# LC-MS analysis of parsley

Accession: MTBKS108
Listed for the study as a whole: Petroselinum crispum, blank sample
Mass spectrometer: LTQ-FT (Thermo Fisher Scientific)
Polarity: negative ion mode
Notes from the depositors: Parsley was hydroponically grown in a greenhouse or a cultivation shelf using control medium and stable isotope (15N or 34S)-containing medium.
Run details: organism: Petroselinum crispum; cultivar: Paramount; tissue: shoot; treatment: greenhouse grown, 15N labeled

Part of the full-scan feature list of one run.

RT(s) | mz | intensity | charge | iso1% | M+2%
578 | 586.906 | 2.3e4 | - | - | -
578 | 616.898 | 2.0e4 | 1 | 62 | 33
580 | 614.900 | 2.9e4 | - | - | -
580 | 472.925 | 2.0e4 | 1 | 49 | 50
582 | 744.858 | 3.6e4 | - | - | -
582 | 745.859 | 2.8e4 | - | - | -
582 | 615.901 | 2.0e4 | - | - | -
583 | 632.875 | 3.8e4 | - | - | -
583 | 875.817 | 2.3e4 | - | - | -
583 | 504.915 | 1.9e4 | - | - | -
585 | 874.816 | 2.4e4 | - | - | -
587 | 273.960 | 7.8e4 | 1 | 14 | 15
587 | 746.855 | 2.6e4 | - | - | -
589 | 630.878 | 9.0e4 | 1 | 46 | -
589 | 602.883 | 5.5e4 | 1 | 51 | 48
589 | 650.052 | 1.7e4 | - | - | -
591 | 760.835 | 6.3e4 | 1 | 70 | -
591 | 581.613 | 2.1e4 | - | - | -
591 | 650.036 | 2.0e4 | - | - | -
593 | 876.814 | 2.7e4 | 1 | 58 | 29
593 | 289.938 | 2.7e4 | - | - | -
593 | 526.221 | 2.0e4 | - | - | -
595 | 274.957 | 9.6e4 | - | - | -
595 | 891.794 | 2.5e4 | - | - | -
595 | 732.841 | 2.0e4 | 1 | 56 | 54
597 | 618.860 | 8.4e4 | 1 | 40 | 39
597 | 662.833 | 8.2e4 | 1 | 34 | 28
597 | 762.833 | 3.7e4 | 1 | 53 | -
597 | 581.623 | 2.1e4 | - | - | -
597 | 1005.776 | 2.0e4 | - | - | -
597 | 526.227 | 1.9e4 | - | - | -
599 | 646.855 | 9.2e4 | 1 | 38 | 36
599 | 776.813 | 7.9e4 | 1 | 51 | 39
599 | 792.790 | 4.3e4 | 1 | 35 | 36
599 | 634.838 | 3.3e4 | 1 | 29 | 28
599 | 290.934 | 2.7e4 | - | - | -
599 | 564.830 | 2.5e4 | - | - | -
599 | 808.768 | 1.8e4 | 1 | 32 | -
599 | 748.818 | 1.8e4 | 1 | 33 | 48
601 | 304.914 | 7.4e4 | 1 | 7 | -
601 | 678.811 | 4.2e4 | 1 | 19 | -
601 | 434.872 | 3.9e4 | - | - | -
601 | 890.794 | 2.9e4 | - | - | -
601 | 906.771 | 2.2e4 | - | - | -
601 | 892.792 | 2.2e4 | - | - | -
641 | 364.870 | 2.0e4 | - | - | -
644 | 750.682 | 1.8e4 | - | - | -
646 | 784.676 | 5.2e4 | 1 | 23 | 51
646 | 616.754 | 5.2e4 | - | - | -
646 | 700.715 | 5.1e4 | 1 | 11 | 46
646 | 532.793 | 4.7e4 | 1 | 7 | 36
646 | 954.597 | 3.0e4 | - | - | -
646 | 448.832 | 2.9e4 | - | - | -
646 | 552.763 | 2.6e4 | - | - | -
646 | 709.701 | 2.1e4 | 1 | 49 | -
648 | 1136.497 | 6.6e4 | 1 | 46 | 104
648 | 759.669 | 6.4e4 | 1 | 66 | 23
648 | 843.630 | 5.7e4 | 1 | 49 | 28
648 | 927.591 | 5.2e4 | 1 | 65 | -
648 | 868.638 | 5.0e4 | 1 | 13 | 67
648 | 758.670 | 5.0e4 | - | - | -
648 | 675.707 | 4.9e4 | 1 | 59 | -
648 | 1222.457 | 4.7e4 | 1 | 32 | 38
648 | 674.709 | 4.4e4 | - | - | -
648 | 888.608 | 4.1e4 | - | - | -
648 | 972.570 | 4.0e4 | - | - | -
648 | 952.599 | 3.9e4 | - | - | -
648 | 1056.532 | 3.7e4 | - | - | -
648 | 720.685 | 3.7e4 | 1 | 9 | -
648 | 804.646 | 3.6e4 | - | - | -
648 | 842.631 | 3.4e4 | - | - | -
648 | 887.612 | 3.1e4 | - | - | -
648 | 1306.418 | 3.0e4 | - | - | -
648 | 1220.457 | 3.0e4 | 1 | 53 | -
648 | 636.724 | 3.0e4 | - | - | -
648 | 212.921 | 2.9e4 | - | - | -
648 | 1036.561 | 2.9e4 | 1 | 32 | 72
648 | 926.593 | 2.6e4 | - | - | -
648 | 1095.515 | 2.5e4 | 1 | 99 | 48
648 | 793.662 | 2.4e4 | 1 | 55 | 25
648 | 751.682 | 2.4e4 | 1 | 66 | -
648 | 708.702 | 2.3e4 | - | - | -
648 | 877.624 | 2.3e4 | 1 | 72 | 43
648 | 618.752 | 2.3e4 | - | - | -
648 | 919.605 | 2.2e4 | 1 | 85 | 31
648 | 1055.535 | 2.2e4 | - | - | -
648 | 835.643 | 2.2e4 | 1 | 50 | -
648 | 792.664 | 2.1e4 | - | - | -
648 | 1010.553 | 2.1e4 | - | - | -
648 | 803.650 | 2.0e4 | - | - | -
648 | 1122.520 | 2.0e4 | - | - | -
648 | 834.644 | 1.8e4 | - | - | -
648 | 844.133 | 1.8e4 | 2 | 158 | -
648 | 1304.420 | 1.7e4 | - | - | -
648 | 1003.567 | 1.7e4 | 1 | 79 | 42
648 | 1180.476 | 1.7e4 | - | - | -
653 | 890.567 | 7.3e4 | - | - | -
653 | 808.604 | 6.3e4 | - | - | -
653 | 976.527 | 6.1e4 | - | - | -
653 | 892.565 | 5.8e4 | - | - | -
653 | 974.529 | 5.8e4 | - | - | -
653 | 1060.488 | 4.2e4 | - | - | -
653 | 706.671 | 2.3e4 | - | - | -
653 | 538.749 | 2.1e4 | - | - | -
656 | 730.598 | 6.2e4 | - | - | -
656 | 814.560 | 5.2e4 | - | - | -
656 | 982.483 | 4.2e4 | - | - | -
656 | 726.621 | 1.9e4 | - | - | -
656 | 1156.364 | 1.8e4 | - | - | -
656 | 683.643 | 1.7e4 | - | - | -
658 | 560.679 | 9.7e4 | - | - | -
658 | 818.518 | 5.2e4 | 1 | 23 | 79
658 | 902.480 | 4.3e4 | 1 | 27 | 106
658 | 476.718 | 3.6e4 | - | - | -
658 | 986.443 | 2.9e4 | - | - | -
658 | 581.618 | 2.4e4 | - | - | -
658 | 526.227 | 2.4e4 | - | - | -
658 | 658.646 | 2.2e4 | - | - | -
658 | 650.043 | 2.2e4 | - | - | -
658 | 1076.360 | 2.1e4 | - | - | -
658 | 613.929 | 2.0e4 | - | - | -
658 | 524.722 | 1.8e4 | - | - | -
660 | 490.724 | 7.2e4 | - | - | -
660 | 542.686 | 6.9e4 | - | - | -
660 | 574.685 | 6.6e4 | - | - | -
660 | 438.762 | 6.1e4 | - | - | -
660 | 696.602 | 6.0e4 | - | - | -
660 | 626.647 | 5.9e4 | - | - | -
660 | 400.806 | 5.5e4 | - | - | -
660 | 522.723 | 5.2e4 | - | - | -
660 | 316.845 | 4.9e4 | - | - | -
660 | 612.641 | 4.7e4 | - | - | -
660 | 734.557 | 4.6e4 | - | - | -
660 | 716.564 | 4.5e4 | - | - | -
660 | 664.603 | 4.3e4 | - | - | -
660 | 824.475 | 4.1e4 | - | - | -
660 | 354.801 | 4.0e4 | - | - | -
660 | 736.555 | 3.5e4 | - | - | -
660 | 826.473 | 3.5e4 | - | - | -
660 | 406.763 | 3.5e4 | - | - | -
660 | 698.600 | 3.3e4 | - | - | -
660 | 786.519 | 3.1e4 | - | - | -
660 | 830.431 | 3.1e4 | - | - | -
660 | 452.768 | 3.0e4 | - | - | -
660 | 832.428 | 3.0e4 | - | - | -
660 | 994.396 | 3.0e4 | - | - | -
660 | 992.398 | 2.7e4 | - | - | -
660 | 908.437 | 2.6e4 | - | - | -
660 | 910.434 | 2.5e4 | - | - | -
660 | 628.644 | 2.5e4 | - | - | -
660 | 580.642 | 2.5e4 | - | - | -
660 | 576.683 | 2.4e4 | - | - | -
660 | 232.884 | 2.4e4 | - | - | -
660 | 748.563 | 2.4e4 | - | - | -
660 | 666.600 | 2.3e4 | - | - | -
660 | 614.639 | 2.3e4 | - | - | -
660 | 718.562 | 2.1e4 | - | - | -
660 | 702.558 | 2.0e4 | - | - | -
660 | 650.597 | 2.0e4 | - | - | -
660 | 492.722 | 2.0e4 | - | - | -
660 | 392.757 | 1.8e4 | - | - | -
660 | 788.517 | 1.8e4 | - | - | -
660 | 710.608 | 1.7e4 | - | - | -
663 | 264.883 | 4.4e4 | - | - | -
663 | 562.677 | 3.7e4 | - | - | -
663 | 988.440 | 3.1e4 | - | - | -
663 | 1078.357 | 2.8e4 | - | - | -
663 | 1072.402 | 2.7e4 | - | - | -
663 | 1070.403 | 2.2e4 | - | - | -
665 | 728.601 | 9.9e4 | 1 | 19 | -
665 | 470.762 | 9.6e4 | - | - | -
665 | 386.800 | 8.7e4 | - | - | -
665 | 812.563 | 8.5e4 | 1 | 23 | -
665 | 302.839 | 6.9e4 | - | - | -
665 | 896.523 | 5.6e4 | 1 | 22 | 90
665 | 348.844 | 3.4e4 | - | - | -
665 | 472.760 | 3.3e4 | - | - | -
665 | 388.799 | 2.4e4 | - | - | -
665 | 768.602 | 1.9e4 | 1 | 78 | -
665 | 712.627 | 1.8e4 | - | - | -
665 | 771.581 | 1.7e4 | - | - | -
667 | 808.604 | 7.3e4 | - | - | -
667 | 892.565 | 6.6e4 | - | - | -
667 | 556.721 | 5.6e4 | - | - | -
667 | 1228.411 | 3.2e4 | - | - | -
667 | 581.610 | 2.6e4 | - | - | -
667 | 1226.411 | 2.5e4 | - | - | -
667 | 650.034 | 2.4e4 | - | - | -
667 | 622.710 | 2.2e4 | - | - | -
667 | 894.563 | 2.1e4 | - | - | -
667 | 810.602 | 2.1e4 | - | - | -
667 | 613.921 | 2.0e4 | - | - | -
667 | 978.525 | 2.0e4 | - | - | -
667 | 933.551 | 1.7e4 | - | - | -
667 | 975.529 | 1.7e4 | - | - | -
669 | 1312.375 | 2.8e4 | - | - | -
671 | 333.060 | 4.8e4 | - | - | -
671 | 604.998 | 4.7e4 | - | - | -
671 | 688.959 | 3.4e4 | - | - | -
671 | 668.905 | 2.5e4 | - | - | -
